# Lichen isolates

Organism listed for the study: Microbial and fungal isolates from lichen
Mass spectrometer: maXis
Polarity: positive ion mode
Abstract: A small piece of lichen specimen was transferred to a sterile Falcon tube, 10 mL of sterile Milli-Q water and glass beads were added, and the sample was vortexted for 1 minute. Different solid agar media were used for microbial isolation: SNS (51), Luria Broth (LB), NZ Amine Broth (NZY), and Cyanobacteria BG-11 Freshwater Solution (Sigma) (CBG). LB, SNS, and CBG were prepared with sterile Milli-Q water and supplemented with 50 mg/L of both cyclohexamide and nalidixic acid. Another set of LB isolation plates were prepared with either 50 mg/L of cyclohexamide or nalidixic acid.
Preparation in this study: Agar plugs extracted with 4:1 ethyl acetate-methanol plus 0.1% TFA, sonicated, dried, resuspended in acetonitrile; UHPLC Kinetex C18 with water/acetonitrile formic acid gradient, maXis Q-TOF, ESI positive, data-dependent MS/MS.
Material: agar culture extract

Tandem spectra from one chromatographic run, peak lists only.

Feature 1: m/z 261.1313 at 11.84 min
| mz | int % |
| --- | --- |
| 261.1295 | 100 |
| 167.0399 | 10 |
| 258.2732 | 9 |
| 217.9945 | 9 |
| 227.0584 | 8 |
| 148.9715 | 7 |
| 211.9337 | 7 |

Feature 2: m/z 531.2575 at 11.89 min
| mz | int % |
| --- | --- |
| 531.2559 | 100 |
| 528.5263 | 8 |
| 375.0086 | 8 |
| 405.6544 | 8 |
| 413.1164 | 8 |
| 471.4679 | 7 |
| 129.9804 | 7 |
| 266.0228 | 7 |
| 268.1240 | 7 |
| 275.1073 | 7 |
| 482.2814 | 7 |
| 497.6654 | 7 |
| 448.2471 | 6 |
| 529.0544 | 6 |
| 369.1768 | 6 |
| 528.3799 | 6 |
| 529.3502 | 6 |
| 202.1624 | 5 |

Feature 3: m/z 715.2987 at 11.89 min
| mz | int % |
| --- | --- |
| 715.2962 | 100 |
| 624.2472 | 13 |
| 370.1501 | 12 |
| 368.1328 | 11 |
| 656.2324 | 9 |
| 346.1555 | 6 |
| 277.0800 | 5 |
| 625.2336 | 5 |
| 528.2243 | 4 |
| 597.2330 | 4 |
| 488.0463 | 4 |
| 591.0329 | 4 |
| 439.7170 | 4 |
| 281.1250 | 3 |
| 429.0234 | 3 |
| 226.9621 | 3 |
| 479.5665 | 3 |
| 607.0300 | 3 |

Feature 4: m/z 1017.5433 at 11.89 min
| mz | int % |
| --- | --- |
| 509.2717 | 100 |
| 510.2704 | 35 |
| 283.1406 | 27 |
| 410.1994 | 25 |
| 311.1365 | 23 |
| 247.1435 | 17 |
| 219.1506 | 16 |
| 263.1398 | 16 |
| 264.1448 | 14 |
| 717.3099 | 12 |
| 346.2072 | 11 |
| 101.0659 | 11 |
| 154.9873 | 11 |
| 235.1472 | 10 |
| 119.0494 | 9 |
| 136.0793 | 9 |
| 481.2741 | 9 |
| 131.0627 | 9 |

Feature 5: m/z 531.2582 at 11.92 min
| mz | int % |
| --- | --- |
| 531.2589 | 100 |
| 301.1386 | 8 |
| 469.6771 | 8 |
| 503.2809 | 7 |
| 402.8620 | 7 |
| 529.2278 | 6 |
| 398.4836 | 6 |
| 228.0524 | 5 |
| 296.1205 | 5 |
| 441.1925 | 5 |
| 465.0817 | 5 |
| 366.2350 | 4 |
| 417.8599 | 4 |

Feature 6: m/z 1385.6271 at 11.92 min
| mz | int % |
| --- | --- |
| 346.1540 | 100 |
| 693.3177 | 55 |
| 694.3198 | 23 |
| 347.1605 | 21 |
| 348.1679 | 15 |
| 695.3224 | 6 |
| 318.1540 | 6 |
| 349.1687 | 5 |
| 715.2819 | 3 |

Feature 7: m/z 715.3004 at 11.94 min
| mz | int % |
| --- | --- |
| 715.3026 | 100 |
| 624.2454 | 15 |
| 368.1393 | 7 |
| 370.1604 | 7 |
| 625.2596 | 5 |
| 346.1530 | 5 |
| 656.2257 | 5 |
| 319.1640 | 4 |
| 93.0596 | 3 |
| 369.1437 | 3 |
| 513.1570 | 3 |
| 549.1790 | 3 |
| 620.1506 | 3 |
| 199.9110 | 3 |
| 548.3817 | 3 |
| 657.2378 | 3 |
| 239.0782 | 3 |
| 497.2007 | 3 |

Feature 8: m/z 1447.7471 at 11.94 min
| mz | int % |
| --- | --- |
| 755.4349 | 100 |
| 756.4341 | 45 |
| 517.3016 | 38 |
| 757.4380 | 13 |
| 499.2917 | 11 |
| 518.3060 | 9 |
| 386.2140 | 7 |
| 624.3345 | 6 |
| 642.3408 | 4 |
| 500.2889 | 4 |
| 346.1579 | 4 |
| 433.2465 | 3 |
| 758.4418 | 3 |
| 693.3123 | 3 |
| 643.3563 | 3 |

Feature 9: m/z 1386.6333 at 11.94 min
| mz | int % |
| --- | --- |
| 346.1529 | 100 |
| 347.1573 | 44 |
| 693.3118 | 36 |
| 348.1664 | 14 |
| 694.3203 | 14 |
| 695.3286 | 10 |
| 779.4274 | 6 |
| 476.2176 | 5 |
| 693.4090 | 5 |
| 130.0624 | 5 |
| 141.0488 | 5 |
| 242.8319 | 4 |
| 318.1673 | 4 |
| 349.2175 | 4 |
| 750.5296 | 4 |
| 174.8779 | 4 |
| 489.0418 | 4 |
| 647.4473 | 4 |

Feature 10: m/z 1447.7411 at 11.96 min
| mz | int % |
| --- | --- |
| 755.4340 | 100 |
| 756.4330 | 45 |
| 517.3005 | 23 |
| 757.4354 | 12 |
| 518.3004 | 11 |
| 386.2024 | 11 |
| 777.4268 | 9 |
| 499.2958 | 7 |
| 631.3827 | 7 |
| 727.4381 | 7 |
| 642.3517 | 6 |
| 192.0098 | 6 |
| 624.3280 | 6 |
| 778.4220 | 5 |
| 613.3936 | 5 |
| 711.6671 | 5 |
| 239.1335 | 5 |
| 758.4258 | 5 |

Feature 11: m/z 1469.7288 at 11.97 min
| mz | int % |
| --- | --- |
| 777.4144 | 100 |
| 778.4141 | 39 |
| 779.4162 | 14 |
| 780.4156 | 6 |
| 366.0486 | 6 |
| 777.6405 | 5 |
| 593.3350 | 5 |
| 611.0641 | 5 |
| 777.2045 | 5 |
| 777.5719 | 5 |
| 688.2564 | 4 |
| 1198.3063 | 4 |
| 265.9390 | 4 |
| 782.7997 | 4 |
| 620.1703 | 4 |
| 809.3325 | 4 |
| 842.4198 | 4 |
| 551.8640 | 4 |

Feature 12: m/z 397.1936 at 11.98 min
| mz | int % |
| --- | --- |
| 397.1944 | 100 |
| 286.1437 | 10 |
| 231.1003 | 8 |
| 332.6518 | 8 |
| 332.1462 | 7 |
| 390.1985 | 7 |
| 192.0998 | 7 |
| 318.1409 | 7 |
| 164.1037 | 7 |
| 381.2933 | 6 |
| 235.0943 | 5 |
| 275.0752 | 5 |
| 278.1265 | 5 |
| 293.1111 | 5 |
| 123.0813 | 5 |
| 294.1718 | 5 |
| 255.1255 | 5 |
| 239.0936 | 5 |
